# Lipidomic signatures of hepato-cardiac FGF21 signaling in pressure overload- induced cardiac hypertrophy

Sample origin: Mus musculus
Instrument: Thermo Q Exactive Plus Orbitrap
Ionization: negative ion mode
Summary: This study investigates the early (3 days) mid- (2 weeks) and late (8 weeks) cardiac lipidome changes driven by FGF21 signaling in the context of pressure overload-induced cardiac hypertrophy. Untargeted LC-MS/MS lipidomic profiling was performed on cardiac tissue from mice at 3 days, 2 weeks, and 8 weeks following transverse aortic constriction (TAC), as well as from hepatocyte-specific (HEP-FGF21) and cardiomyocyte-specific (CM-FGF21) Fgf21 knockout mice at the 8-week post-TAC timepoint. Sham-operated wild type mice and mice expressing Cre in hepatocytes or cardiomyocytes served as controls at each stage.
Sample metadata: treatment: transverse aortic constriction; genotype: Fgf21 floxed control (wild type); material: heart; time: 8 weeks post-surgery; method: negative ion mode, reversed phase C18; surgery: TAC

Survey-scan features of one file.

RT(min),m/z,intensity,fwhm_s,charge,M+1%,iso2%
18.75,254.0058,6.2e4,151,-,-,-
18.76,483.0457,6.0e4,19,-,-,-
18.77,353.2010,2.3e5,65,-,-,-
18.77,264.9909,7.4e4,55,-,-,-
18.77,183.0086,6.6e4,5,-,-,-
18.77,581.0442,6.0e4,25,-,-,-
18.78,381.2324,9.8e4,59,-,-,-
18.79,747.6095,1.4e5,50,-,-,-
18.79,581.5270,1.0e5,21,-,-,-
18.79,425.1105,8.6e4,19,-,-,-
18.79,1045.8614,6.5e4,63,-,-,-
18.79,279.0065,6.2e4,70,-,-,-
18.79,245.0040,5.8e4,5,-,-,-
18.79,411.1661,5.8e4,21,-,-,-
18.80,204.9887,1.0e5,18,-,-,-
18.80,351.0092,1.0e5,172,-,-,-
18.80,300.9920,7.3e4,171,-,-,-
18.80,193.8147,6.8e4,36,-,-,-
18.80,189.0660,6.6e4,9,-,-,-
18.81,279.1638,3.0e5,62,-,-,-
18.81,297.1468,2.7e5,91,-,-,-
18.81,207.0114,2.5e5,43,-,-,-
18.81,383.0157,9.5e4,59,-,-,-
18.81,473.2831,9.0e4,27,-,-,-
18.81,367.2319,8.5e4,35,-,-,-
18.81,519.0271,8.3e4,112,-,-,-
18.81,181.0530,8.0e4,72,-,-,-
18.81,301.0120,6.4e4,66,-,-,-
18.81,1011.7820,6.0e4,35,1,80,-
18.81,481.0298,5.8e4,15,-,-,-
18.82,309.1748,3.2e5,72,1,20,-
18.82,293.1798,2.9e5,83,-,-,-
18.82,742.6328,2.3e5,77,1,52,-
18.82,397.2271,1.3e5,38,-,-,-
18.82,326.1842,1.2e5,66,-,-,-
18.82,208.8485,1.1e5,10,-,-,-
18.82,764.6079,1.1e5,59,-,-,-
18.82,323.1692,8.3e4,68,-,-,-
18.82,242.1761,8.0e4,58,-,-,-
18.82,1025.7980,7.7e4,29,-,-,-
